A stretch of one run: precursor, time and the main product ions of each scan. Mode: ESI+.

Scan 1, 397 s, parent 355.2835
355.284 100.00%; 180.129 10.16%; 220.947 10.16%; 79.021 7.06%; 259.944 6.84%; 154.949 6.40%; 99.987 5.74%; 90.976 5.52%; 312.014 5.52%; 349.321 5.52%; 101.069 5.30%; 107.054 5.08%; 149.012 4.86%; 331.295 4.86%; 338.292 4.86%; 117.071 4.64%; 253.108 4.64%; 262.106 4.64%; 95.015 4.42%; 159.094 4.42%; 243.107 4.19%; 259.860 4.19%

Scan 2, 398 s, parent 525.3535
341.305 100.00%; 525.350 92.58%; 184.074 35.47%; 342.310 25.17%; 339.293 19.68%; 421.271 19.68%; 508.315 15.16%; 465.237 12.90%; 487.822 12.59%; 244.152 11.29%; 351.730 11.29%; 522.298 10.64%; 98.984 9.68%; 173.020 9.68%; 522.348 9.68%; 88.038 9.36%; 306.141 9.36%; 467.255 9.36%; 85.104 9.03%; 523.370 9.03%; 186.127 8.71%; 353.315 8.71%

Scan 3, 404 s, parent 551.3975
374.260 100.00%; 374.762 40.84%; 337.207 25.15%; 375.265 9.62%; 206.125 8.29%; 197.119 7.55%; 338.211 6.37%; 355.214 5.49%; 551.397 4.94%; 149.012 3.87%; 376.256 3.85%; 131.003 3.78%; 356.219 3.52%; 319.200 3.47%; 243.146 3.30%; 393.234 3.25%; 394.773 2.99%; 337.276 2.68%; 375.765 2.19%; 95.084 1.99%; 167.027 1.90%; 264.246 1.81%

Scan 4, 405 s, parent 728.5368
377.268 100.00%; 374.260 36.84%; 551.399 17.37%; 374.761 16.27%; 378.271 15.95%; 551.901 11.91%; 337.206 8.09%; 552.402 4.80%; 375.262 4.68%; 197.122 1.91%; 338.210 1.83%; 319.194 1.78%; 243.144 1.63%; 206.125 1.60%; 552.902 1.53%; 131.002 1.43%; 149.013 1.39%; 379.276 1.29%; 376.259 1.12%

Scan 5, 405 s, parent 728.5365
377.267 100.00%; 374.261 31.84%; 551.399 18.75%; 374.762 18.16%; 378.271 15.26%; 551.899 9.66%; 337.206 8.71%; 552.401 4.45%; 375.262 4.41%; 338.211 1.99%; 206.127 1.75%; 243.144 1.70%; 552.905 1.59%; 131.002 1.57%; 376.257 1.56%; 197.121 1.54%; 355.218 1.49%; 319.193 1.45%; 553.395 1.31%; 375.761 1.13%

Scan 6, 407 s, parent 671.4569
348.290 100.00%; 671.451 45.85%; 335.196 37.87%; 317.178 32.25%; 337.202 20.72%; 336.187 13.32%; 349.290 12.72%; 86.095 11.24%; 319.202 10.65%; 532.461 10.65%; 669.371 10.65%; 265.013 9.77%; 375.221 9.77%; 193.156 9.47%; 234.052 8.87%; 250.975 8.58%; 197.133 8.28%; 243.099 8.28%; 367.341 7.69%; 212.040 7.40%; 244.132 7.40%; 581.989 7.40%

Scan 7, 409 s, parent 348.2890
348.287 100.00%; 303.188 94.82%; 285.187 25.66%; 303.152 10.88%; 287.259 8.29%; 285.127 8.03%; 299.316 7.77%; 229.147 7.51%; 267.166 7.51%; 207.138 6.74%; 304.190 6.48%; 333.294 6.48%; 277.207 6.22%; 303.261 5.96%; 199.099 5.70%; 326.207 5.70%; 303.222 5.44%; 255.116 5.18%; 90.052 4.92%; 247.014 4.66%; 321.193 4.14%

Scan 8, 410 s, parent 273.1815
273.180 100.00%; 186.104 14.70%; 90.928 12.10%; 211.205 10.95%; 115.060 10.38%; 197.992 9.80%; 267.156 9.51%; 253.011 8.36%; 177.104 8.07%; 230.230 8.07%; 231.227 7.20%; 97.102 6.92%; 204.146 6.05%; 194.918 5.19%; 256.264 4.90%; 271.018 4.61%

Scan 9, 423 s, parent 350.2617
350.259 100.00%; 331.214 29.88%; 239.236 14.45%; 231.143 10.86%; 313.206 9.91%; 167.023 7.82%; 149.010 5.91%; 313.273 5.83%; 332.224 5.03%; 112.028 4.23%; 85.100 3.91%; 223.047 3.91%; 109.099 3.75%; 94.061 3.59%; 348.353 3.35%; 201.166 3.27%; 161.027 3.03%; 105.070 2.80%; 240.164 2.40%; 241.061 2.32%; 215.269 2.24%; 124.119 2.16%

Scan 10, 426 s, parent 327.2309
327.233 100.00%; 245.233 10.30%; 139.155 7.94%; 147.116 7.51%; 276.068 7.08%; 167.145 6.01%; 291.230 6.01%; 325.262 5.80%; 175.148 5.36%; 105.046 5.15%; 161.128 5.15%; 179.180 4.93%; 251.118 4.93%; 307.269 4.93%; 213.133 4.72%; 229.203 4.72%; 173.135 4.29%; 203.178 4.29%; 253.256 4.29%; 264.251 4.29%; 101.042 4.08%; 211.173 4.08%

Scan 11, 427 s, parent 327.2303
327.234 100.00%; 245.229 23.28%; 264.241 22.71%; 83.084 16.96%; 161.137 12.93%; 213.187 12.65%; 95.083 10.63%; 123.122 10.35%; 139.106 10.35%; 165.126 9.77%; 235.186 9.77%; 246.231 9.77%; 79.056 9.48%; 179.144 8.91%; 263.237 8.62%; 309.249 8.62%; 311.268 8.62%; 81.063 8.33%; 266.260 8.33%; 97.066 8.04%; 135.083 8.04%; 180.075 7.76%

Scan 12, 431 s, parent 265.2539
265.255 100.00%; 150.138 12.23%; 247.248 11.85%; 249.227 10.10%; 83.085 8.93%; 109.105 8.54%; 97.068 7.96%; 137.133 7.18%; 95.086 6.99%; 135.962 6.99%; 81.069 6.79%; 96.089 6.21%; 180.184 6.21%; 170.170 5.83%; 205.201 5.83%; 121.110 5.63%; 126.065 5.44%; 97.104 5.05%; 135.121 5.05%; 207.161 4.86%; 135.104 4.66%; 198.169 4.66%

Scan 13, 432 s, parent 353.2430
353.246 100.00%; 331.312 15.01%; 81.068 10.92%; 170.055 10.92%; 331.108 10.92%; 332.302 10.58%; 83.087 10.24%; 103.076 10.24%; 121.070 9.90%; 75.026 9.22%; 309.211 9.22%; 288.718 8.87%; 351.656 8.53%; 214.127 8.19%; 351.279 8.19%; 335.296 7.85%; 351.204 7.85%; 236.099 7.51%; 123.114 7.17%; 100.073 6.48%; 149.061 6.48%; 249.257 6.48%

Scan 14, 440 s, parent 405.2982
405.304 100.00%; 403.285 19.89%; 337.205 18.99%; 363.215 17.81%; 345.206 16.92%; 355.216 12.76%; 159.020 11.57%; 179.147 10.39%; 83.089 9.50%; 200.041 9.50%; 369.225 9.50%; 369.652 9.20%; 271.264 7.71%; 293.135 7.71%; 302.225 7.12%; 376.030 6.82%; 184.082 6.53%; 367.230 6.53%; 335.339 6.23%; 363.181 5.94%; 266.116 5.64%; 264.238 5.04%

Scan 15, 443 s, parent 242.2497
242.250 100.00%; 207.149 17.03%; 149.098 12.10%; 85.100 10.44%

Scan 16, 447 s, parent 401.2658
401.263 100.00%; 327.229 64.99%; 120.082 37.99%; 166.088 27.25%; 119.009 15.91%; 371.189 7.28%; 85.029 7.03%; 328.239 4.93%; 329.232 4.68%; 399.291 4.44%; 115.965 4.32%; 353.189 4.32%; 360.381 4.07%; 269.249 3.95%; 279.297 3.70%; 121.082 3.58%; 125.016 3.58%; 313.218 3.45%; 335.174 3.45%; 167.169 3.33%; 375.017 3.33%; 235.764 3.21%

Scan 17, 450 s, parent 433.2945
433.293 100.00%; 431.311 28.64%; 167.089 6.93%; 168.011 4.11%; 201.136 4.11%; 236.070 4.11%; 120.074 3.99%; 155.014 3.87%; 259.173 3.52%; 331.202 3.40%; 372.216 3.17%; 386.340 3.17%; 140.072 3.05%; 349.193 2.93%; 112.963 2.70%; 166.069 2.70%; 321.142 2.70%; 338.966 2.70%; 369.098 2.70%; 133.101 2.58%; 291.127 2.58%; 431.224 2.58%

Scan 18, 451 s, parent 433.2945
433.294 100.00%; 166.087 11.88%; 120.082 8.52%; 95.089 3.23%; 372.207 2.24%; 431.315 2.24%; 121.085 2.05%; 167.141 2.05%; 98.985 1.87%; 171.024 1.87%; 251.126 1.74%; 338.276 1.74%; 427.732 1.74%; 169.977 1.55%; 281.128 1.55%; 167.091 1.49%; 326.296 1.49%; 415.141 1.49%; 331.228 1.43%; 392.167 1.43%; 186.946 1.37%; 168.078 1.31%

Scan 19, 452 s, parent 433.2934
433.293 100.00%; 166.086 16.11%; 120.081 8.51%; 167.089 2.86%; 115.073 2.64%; 232.062 2.18%; 131.068 2.11%; 431.005 2.11%; 169.951 1.88%; 431.326 1.88%; 202.030 1.81%; 337.282 1.81%; 420.219 1.81%; 405.416 1.73%; 430.330 1.73%; 431.241 1.58%; 400.239 1.51%; 153.126 1.43%; 349.357 1.36%; 365.301 1.28%; 396.246 1.28%; 121.087 1.20%

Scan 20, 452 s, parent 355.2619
355.265 100.00%; 353.187 18.96%; 331.300 16.02%; 151.049 15.69%; 331.922 12.74%; 223.240 11.11%; 243.215 9.80%; 310.314 9.48%; 122.106 8.83%; 216.882 8.50%; 281.120 8.50%; 313.286 7.84%; 314.291 7.51%; 80.022 7.19%; 137.130 7.19%; 235.172 7.19%; 287.010 7.19%; 339.220 6.54%; 80.947 6.21%; 131.004 6.21%; 117.073 5.88%; 349.314 5.88%

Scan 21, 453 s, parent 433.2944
431.313 100.00%; 433.295 81.01%; 166.089 17.83%; 120.084 8.78%; 131.049 7.50%; 167.090 6.59%; 176.039 4.65%; 359.269 3.75%; 385.190 3.36%; 90.976 3.23%; 111.111 3.10%; 285.123 3.10%; 95.083 2.97%; 342.254 2.84%; 189.163 2.71%; 245.243 2.58%; 268.012 2.58%; 349.193 2.58%; 365.190 2.58%; 415.321 2.58%; 197.188 2.46%; 226.948 2.46%

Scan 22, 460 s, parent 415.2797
415.282 100.00%; 327.228 57.67%; 133.024 38.65%; 328.233 32.81%; 241.055 6.13%; 290.682 5.83%; 328.166 5.52%; 293.089 5.06%; 109.099 4.29%; 219.102 4.29%; 334.990 3.99%; 335.118 3.83%; 220.921 3.68%; 144.101 3.53%; 151.072 3.53%; 100.111 3.38%; 140.985 3.38%; 240.265 3.22%; 279.077 3.07%; 371.293 3.07%; 145.062 2.61%

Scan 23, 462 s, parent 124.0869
124.086 100.00%; 116.972 10.40%

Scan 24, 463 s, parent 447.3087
447.307 100.00%; 445.240 24.78%; 350.322 10.50%; 188.081 10.21%; 126.132 9.91%; 307.311 7.87%; 389.286 7.87%; 415.285 7.58%; 349.286 6.99%; 382.378 6.99%; 319.155 6.71%; 389.328 6.71%; 198.954 5.83%; 288.095 5.83%; 296.290 5.83%; 359.324 5.83%; 365.198 5.83%; 444.361 5.83%; 149.118 5.54%; 110.992 4.96%; 161.027 4.96%; 429.309 4.96%

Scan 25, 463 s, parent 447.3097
447.308 100.00%; 404.971 3.49%; 252.124 3.16%; 137.027 2.90%; 397.248 2.90%; 153.046 2.73%; 277.134 2.47%; 182.084 2.30%; 349.282 2.22%; 445.229 1.96%; 374.204 1.79%; 356.215 1.70%; 178.032 1.62%; 269.998 1.62%; 327.222 1.62%; 198.995 1.53%; 221.211 1.53%; 263.152 1.53%; 278.285 1.36%

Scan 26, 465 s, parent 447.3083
447.310 100.00%; 218.032 2.57%; 337.286 2.33%; 285.151 2.26%; 403.175 2.26%; 209.114 2.18%; 174.010 2.10%; 333.279 2.02%; 444.314 2.02%; 386.257 1.95%; 301.764 1.87%; 407.328 1.79%; 115.072 1.71%; 145.096 1.71%; 193.123 1.71%; 315.237 1.71%; 363.776 1.71%; 149.133 1.56%; 175.957 1.56%; 258.926 1.56%; 329.827 1.56%; 427.151 1.56%

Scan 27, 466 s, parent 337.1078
335.306 100.00%; 139.088 28.08%; 334.934 25.84%; 204.888 20.22%; 216.979 17.41%; 152.091 15.73%; 95.087 14.60%; 243.154 12.92%; 310.851 12.92%; 85.105 11.80%; 191.005 11.80%; 315.133 11.80%; 296.337 11.24%; 335.231 11.24%; 218.917 9.55%; 109.061 8.99%; 318.290 8.99%

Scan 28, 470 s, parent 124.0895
124.086 100.00%; 121.974 5.82%; 116.973 4.88%; 83.059 4.13%; 119.959 3.19%

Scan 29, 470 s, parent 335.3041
335.305 100.00%; 317.300 24.26%; 81.069 22.39%; 139.111 12.68%; 318.298 12.31%; 151.088 11.94%; 199.891 11.94%; 264.235 11.94%; 319.310 11.94%; 122.086 9.70%; 123.114 9.70%; 315.053 9.70%; 80.948 9.33%; 217.192 9.33%; 96.044 8.95%; 153.105 8.95%; 257.120 8.95%; 179.075 8.58%; 218.879 8.58%; 240.218 8.58%; 195.177 8.21%; 235.216 8.21%

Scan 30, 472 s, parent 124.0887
124.086 100.00%; 115.961 4.04%; 80.049 3.63%; 90.949 3.63%

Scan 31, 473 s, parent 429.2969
429.295 100.00%; 327.228 33.42%; 147.039 20.75%; 166.089 7.05%; 328.228 7.05%; 252.837 6.14%; 120.090 5.61%; 126.093 5.09%; 79.057 3.52%; 101.069 3.52%; 427.341 3.52%; 158.968 3.26%; 210.088 3.13%; 226.958 3.00%; 327.174 3.00%; 312.860 2.87%; 426.363 2.87%; 368.399 2.74%; 85.027 2.61%; 291.188 2.61%; 329.209 2.61%; 341.182 2.61%

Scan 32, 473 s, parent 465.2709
429.296 100.00%; 430.304 19.48%; 407.321 17.32%; 327.226 13.64%; 431.301 11.90%; 82.942 11.04%; 147.043 9.95%; 80.948 9.74%; 121.107 7.36%; 247.257 7.14%; 328.233 7.14%; 155.007 6.49%; 148.040 6.27%; 192.110 6.27%; 297.280 6.06%; 135.113 5.63%; 446.320 5.63%; 463.131 5.63%; 314.274 5.41%; 340.227 5.41%; 408.319 5.41%; 401.395 5.19%

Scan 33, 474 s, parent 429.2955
429.298 100.00%; 327.230 42.70%; 147.040 25.51%; 328.232 8.99%; 120.085 7.87%; 226.951 7.54%; 84.054 5.14%; 422.395 5.14%; 305.942 4.98%; 329.236 4.50%; 189.009 4.33%; 427.210 4.17%; 331.153 4.01%; 327.174 3.85%; 398.013 3.69%; 239.039 3.53%; 387.325 3.53%; 166.070 3.21%; 244.289 3.05%; 256.071 3.05%; 373.325 3.05%; 219.980 2.89%

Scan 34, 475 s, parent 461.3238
461.325 100.00%; 429.300 8.37%; 414.350 8.15%; 111.082 7.71%; 143.086 5.95%; 442.315 5.95%; 103.073 5.73%; 343.227 5.73%; 80.946 5.51%; 162.115 5.29%; 363.343 5.29%; 173.130 5.07%; 294.305 5.07%; 458.942 5.07%; 369.347 4.85%; 441.858 4.85%; 327.824 4.63%; 264.929 4.41%; 345.821 4.41%; 284.804 3.74%; 339.182 3.74%; 158.953 3.52%

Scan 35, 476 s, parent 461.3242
461.325 100.00%; 217.205 4.36%; 221.202 4.21%; 231.105 3.91%; 287.139 3.91%; 439.840 3.61%; 459.205 3.61%; 140.067 3.46%; 459.795 3.46%; 184.890 3.31%; 286.836 3.01%; 323.039 3.01%; 319.029 2.86%; 309.161 2.71%; 455.106 2.71%; 266.189 2.56%; 337.264 2.56%; 261.327 2.41%; 326.160 2.41%; 326.338 2.41%

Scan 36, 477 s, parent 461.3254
461.326 100.00%; 365.229 9.69%; 207.108 9.40%; 459.131 8.83%; 226.941 8.54%; 109.103 8.26%; 301.887 7.98%; 327.232 7.98%; 164.931 7.41%; 315.284 7.41%; 323.943 7.41%; 369.354 6.84%; 185.879 6.56%; 193.056 6.56%; 195.178 6.27%; 235.961 6.27%; 457.035 6.27%; 399.364 5.98%; 359.249 5.70%; 395.341 5.70%; 197.008 5.41%; 272.120 5.13%

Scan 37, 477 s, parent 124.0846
124.087 100.00%; 116.972 7.94%; 115.963 4.34%; 101.947 2.48%; 117.917 2.11%

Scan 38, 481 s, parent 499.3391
499.339 100.00%; 497.365 17.37%; 359.258 12.32%; 329.242 10.93%; 458.309 10.36%; 363.039 9.24%; 285.809 8.97%; 125.100 8.69%; 157.090 8.69%; 153.048 8.12%; 253.138 7.56%; 496.345 7.56%; 123.036 7.28%; 475.348 7.28%; 445.188 6.72%; 189.055 6.45%; 479.372 6.45%; 123.124 6.16%; 291.153 6.16%; 87.041 5.88%; 188.054 5.88%; 368.320 5.88%

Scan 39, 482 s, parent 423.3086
423.308 100.00%; 395.230 13.77%; 400.234 8.95%; 421.328 6.14%; 408.392 6.05%; 397.222 5.70%; 377.220 5.53%; 149.019 4.91%; 143.001 4.65%; 189.005 4.47%; 174.994 4.39%; 372.033 4.12%; 203.030 4.03%; 176.982 3.68%; 225.166 3.25%; 335.170 3.16%; 341.285 3.16%; 421.220 3.16%; 193.023 2.98%; 155.011 2.89%; 269.079 2.89%; 377.362 2.89%

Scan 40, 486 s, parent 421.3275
421.330 100.00%; 355.259 11.17%; 123.105 6.77%; 389.934 6.59%; 124.073 5.86%; 184.896 5.68%; 257.237 5.68%; 373.239 5.68%; 139.072 5.49%; 231.119 5.49%; 419.192 5.31%; 97.072 4.76%; 133.083 4.76%; 210.909 4.76%; 235.098 4.76%; 216.907 4.58%; 345.100 4.58%; 405.323 4.58%; 419.314 4.58%; 107.967 4.39%; 357.224 4.39%; 175.113 4.21%

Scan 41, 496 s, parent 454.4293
436.421 100.00%; 184.134 83.40%; 454.431 50.20%; 270.319 47.07%; 138.132 23.54%; 438.432 16.61%; 139.129 13.84%; 371.809 13.84%; 408.417 13.15%; 166.123 12.81%; 437.425 12.81%; 286.289 11.77%; 409.212 11.42%; 299.259 11.07%; 99.117 10.38%; 282.217 10.38%; 378.286 10.38%; 413.752 10.38%; 262.065 9.69%; 169.097 9.00%; 286.806 9.00%; 421.333 9.00%

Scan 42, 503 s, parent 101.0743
101.070 100.00%; 100.113 13.62%; 100.076 7.43%

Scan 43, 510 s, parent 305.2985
305.296 100.00%; 262.827 5.28%; 97.101 4.20%; 191.156 4.20%; 242.849 4.20%; 80.947 3.48%; 163.907 3.24%; 121.077 3.12%; 185.047 3.12%; 291.271 3.00%; 95.060 2.76%; 124.096 2.64%; 136.087 2.64%; 184.887 2.64%; 123.069 2.52%; 238.897 2.52%; 123.092 2.40%; 165.167 2.40%; 232.003 2.40%; 162.910 2.28%; 191.892 2.28%; 261.147 2.28%

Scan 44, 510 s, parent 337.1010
337.104 100.00%; 301.914 5.54%; 164.873 4.64%; 80.947 4.30%; 233.223 4.07%; 169.036 3.73%; 326.911 3.51%; 302.301 3.28%; 278.971 3.17%; 317.219 3.05%; 335.294 3.05%; 101.056 2.94%; 109.100 2.94%; 280.207 2.94%; 184.897 2.83%; 195.065 2.83%; 274.032 2.83%; 321.305 2.71%; 242.853 2.60%; 309.892 2.49%; 85.103 2.38%; 140.072 2.38%

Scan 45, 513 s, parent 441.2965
441.296 100.00%; 370.349 5.58%; 229.203 5.40%; 107.962 5.24%; 381.329 5.24%; 169.144 4.90%; 438.798 4.90%; 315.093 4.73%; 315.164 4.73%; 109.100 4.22%; 155.006 4.05%; 311.148 3.88%; 90.978 3.72%; 263.162 3.38%; 439.224 3.38%; 439.356 3.38%; 218.010 3.21%; 438.485 3.21%; 422.394 3.04%; 253.805 2.87%

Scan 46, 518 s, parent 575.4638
575.465 100.00%; 573.499 8.81%; 295.224 6.96%; 321.244 6.68%; 346.779 6.68%; 277.219 5.26%; 294.947 5.11%; 573.430 4.83%; 124.927 4.54%; 252.876 3.98%; 532.382 3.98%; 203.078 3.84%; 264.206 3.84%; 462.681 3.69%; 238.850 3.41%; 268.961 3.27%; 341.784 3.27%; 189.109 3.12%; 304.184 3.12%; 505.440 3.12%; 542.181 3.12%; 125.985 2.98%

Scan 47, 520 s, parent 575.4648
575.466 100.00%; 321.243 18.95%; 573.460 4.57%; 322.242 3.04%; 346.786 3.04%; 500.839 3.04%; 506.432 2.84%; 86.023 2.56%; 282.265 2.21%; 417.366 2.14%; 364.045 2.08%; 409.300 2.08%; 510.968 2.08%; 268.965 2.01%; 486.678 1.94%; 573.636 1.87%; 278.836 1.80%; 211.938 1.73%; 282.810 1.73%; 295.235 1.73%; 327.227 1.73%; 112.064 1.66%

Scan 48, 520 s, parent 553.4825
550.631 100.00%; 551.634 50.78%; 281.249 29.54%; 263.236 24.62%; 245.226 12.89%; 282.251 11.02%; 183.135 9.61%; 255.234 9.50%; 298.345 9.03%; 284.816 6.80%; 149.133 6.57%; 193.147 6.45%; 264.237 6.33%; 262.259 6.10%; 253.221 5.86%; 207.175 5.63%; 342.770 5.63%; 352.795 5.51%; 98.102 5.28%; 123.122 5.28%; 151.158 5.16%; 219.211 4.92%

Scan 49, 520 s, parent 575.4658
575.464 100.00%; 321.241 14.64%; 277.180 3.12%; 572.519 3.05%; 184.889 2.77%; 573.009 2.49%; 572.377 2.42%; 254.277 2.06%; 123.110 1.99%; 323.251 1.92%; 504.427 1.92%; 573.375 1.92%; 335.183 1.78%; 483.168 1.78%; 219.176 1.70%; 373.867 1.70%; 298.157 1.63%; 533.385 1.56%; 559.386 1.56%; 300.803 1.49%; 572.043 1.49%; 343.764 1.42%

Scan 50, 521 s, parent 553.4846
550.630 100.00%; 551.635 57.81%; 263.240 44.95%; 281.253 17.66%; 298.349 17.15%; 246.230 12.87%; 97.100 11.66%; 237.224 11.66%; 255.231 10.80%; 284.813 10.29%; 245.226 9.78%; 137.096 8.75%; 264.236 8.75%; 179.144 8.23%; 206.145 8.06%; 518.462 7.89%; 95.085 7.55%; 550.578 7.55%; 165.159 7.37%; 342.771 7.37%; 260.241 7.20%; 153.126 7.03%

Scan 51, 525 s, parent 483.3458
483.349 100.00%; 173.062 12.08%; 97.024 7.28%; 313.290 7.28%; 134.977 5.86%; 425.002 5.86%; 442.310 5.51%; 297.217 4.97%; 380.906 4.97%; 481.212 4.97%; 325.037 4.62%; 464.439 4.62%; 298.340 4.44%; 91.038 4.09%; 138.131 4.09%; 158.957 4.09%; 264.268 4.09%; 333.271 4.09%; 460.795 3.73%; 100.124 3.55%; 299.249 3.55%; 314.781 3.55%

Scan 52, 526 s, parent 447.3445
447.345 100.00%; 184.892 20.00%; 445.244 14.94%; 406.329 8.44%; 242.851 8.19%; 150.072 7.47%; 368.341 7.47%; 419.396 6.02%; 261.172 5.54%; 294.317 5.54%; 445.155 5.54%; 177.091 5.30%; 154.058 4.82%; 403.354 4.82%; 408.960 4.82%; 445.313 4.82%; 243.847 4.58%; 149.135 4.34%; 302.824 4.34%; 445.208 4.34%; 346.774 4.10%; 408.988 3.85%

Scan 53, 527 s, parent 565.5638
282.283 100.00%; 565.572 66.75%; 310.310 57.71%; 281.298 48.63%; 299.309 34.74%; 226.951 26.88%; 311.311 19.03%; 284.811 13.60%; 137.108 11.48%; 90.978 10.57%; 101.098 10.57%; 563.371 10.57%; 171.036 9.67%; 310.359 9.67%; 158.897 9.36%; 312.238 9.06%; 216.924 8.46%; 382.769 8.15%; 545.234 8.15%; 563.504 7.86%; 352.809 7.55%; 226.054 7.25%

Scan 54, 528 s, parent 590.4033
590.398 100.00%; 587.549 86.87%; 588.559 45.40%; 184.891 9.08%; 353.813 7.54%; 456.849 6.34%; 494.745 6.17%; 299.141 5.99%; 574.611 5.99%; 186.078 5.82%; 247.836 5.65%; 142.932 5.48%; 455.311 5.48%; 186.127 5.14%; 400.352 5.14%; 413.378 5.14%; 410.762 4.97%; 448.226 4.80%; 180.103 4.62%; 278.070 4.62%; 291.213 4.62%; 422.231 4.62%

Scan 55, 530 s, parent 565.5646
282.282 100.00%; 565.572 98.63%; 310.310 91.94%; 311.318 26.15%; 309.323 22.05%; 327.337 16.75%; 299.306 15.89%; 226.953 14.87%; 284.817 13.67%; 283.279 10.42%; 281.295 10.25%; 300.313 10.08%; 563.367 9.57%; 311.046 8.03%; 194.161 6.67%; 400.957 6.32%; 184.892 5.81%; 430.904 5.81%; 90.976 5.30%; 204.992 5.30%; 139.979 5.13%; 326.900 5.13%

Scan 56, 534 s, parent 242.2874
242.284 100.00%; 233.898 6.12%; 85.101 5.10%; 162.071 5.10%; 176.989 4.28%

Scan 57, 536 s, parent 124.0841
124.087 100.00%; 83.061 2.25%

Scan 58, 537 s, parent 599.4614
599.465 100.00%; 345.239 34.86%; 317.206 33.76%; 327.227 17.38%; 226.953 10.49%; 347.239 7.54%; 184.895 5.47%; 318.213 5.47%; 328.227 5.36%; 578.590 4.92%; 597.484 4.81%; 557.498 4.70%; 345.171 4.48%; 582.550 4.48%; 467.813 3.93%; 157.106 3.72%; 330.988 3.61%; 227.938 3.50%; 285.858 3.50%; 117.076 3.39%; 387.229 3.39%; 404.905 3.39%

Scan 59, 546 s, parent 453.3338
453.335 100.00%; 187.039 54.74%; 188.043 3.55%; 284.808 2.59%; 206.053 2.35%; 436.421 2.17%; 451.279 2.17%; 85.027 1.86%; 337.140 1.62%; 205.050 1.38%; 270.317 1.38%; 330.825 1.38%; 384.951 1.38%; 198.246 1.32%; 286.824 1.32%; 404.717 1.32%; 451.327 1.32%; 109.103 1.26%; 140.073 1.26%; 293.066 1.26%; 428.994 1.26%; 157.001 1.20%

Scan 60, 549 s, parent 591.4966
591.498 100.00%; 309.243 11.67%; 588.548 11.53%; 525.391 7.82%; 589.391 7.68%; 589.478 6.08%; 526.399 4.54%; 226.949 4.47%; 576.580 4.19%; 90.979 4.12%; 323.255 4.05%; 325.208 3.78%; 352.797 3.78%; 284.814 3.70%; 588.503 3.35%; 420.891 3.14%; 390.912 2.87%; 312.323 2.66%; 588.896 2.59%; 589.542 2.59%; 259.890 2.52%; 465.221 2.52%

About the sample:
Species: Homo sapiens
Mass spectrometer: impact
Preparation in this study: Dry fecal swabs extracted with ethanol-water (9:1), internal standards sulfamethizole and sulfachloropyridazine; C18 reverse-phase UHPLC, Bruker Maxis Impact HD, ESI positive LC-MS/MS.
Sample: method: C18 reverse phase, ESI positive, Maxis Impact HD; time: day 6; clinical group: healthy; extract: ethanol-water (9:1); material: feces
Study: Malawi Legume Study
Keywords: Stool, metabolomics
Repository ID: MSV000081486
